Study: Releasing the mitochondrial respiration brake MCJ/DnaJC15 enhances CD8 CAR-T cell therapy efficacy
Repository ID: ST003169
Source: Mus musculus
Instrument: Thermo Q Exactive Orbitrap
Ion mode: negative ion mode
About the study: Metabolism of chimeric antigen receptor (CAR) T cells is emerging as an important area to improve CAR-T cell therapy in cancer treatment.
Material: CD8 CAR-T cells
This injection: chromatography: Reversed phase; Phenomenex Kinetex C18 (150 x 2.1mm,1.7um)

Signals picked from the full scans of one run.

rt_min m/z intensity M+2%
0.80 244.907 1.3e5 -
0.80 426.026 1.2e5 -
0.80 604.070 1.1e5 -
0.80 200.881 1.0e5 -
0.80 282.920 9.9e4 -
0.80 244.968 9.6e4 -
0.80 188.056 9.5e4 -
0.80 227.960 9.4e4 -
0.80 189.854 8.9e4 -
0.80 168.981 8.3e4 -
0.80 341.877 8.1e4 -
0.80 264.893 7.0e4 -
0.80 182.997 6.9e4 -
0.80 295.043 6.8e4 -
0.80 200.986 6.6e4 -
0.80 163.061 6.5e4 -
0.80 241.974 5.9e4 -
0.80 199.883 4.2e5 -
0.80 196.923 4.2e5 -
0.80 154.895 3.6e5 -
0.80 196.885 3.5e5 -
0.80 198.885 3.2e5 -
0.80 155.893 2.6e5 -
0.80 164.948 2.4e5 -
0.80 251.845 2.3e5 -
0.80 97.959 1.9e5 -
0.80 250.847 1.9e5 -
0.80 272.829 1.5e5 -
0.80 156.891 1.5e5 -
0.80 138.971 1.4e5 -
0.80 349.813 1.4e5 -
0.80 154.966 1.4e5 -
0.80 336.859 1.4e5 -
0.80 348.815 1.3e5 -
0.80 218.905 1.2e5 -
0.80 273.827 1.2e5 -
0.80 98.025 1.2e5 -
0.80 238.891 9.4e4 -
0.80 252.843 8.4e4 -
0.80 99.926 8.0e4 -
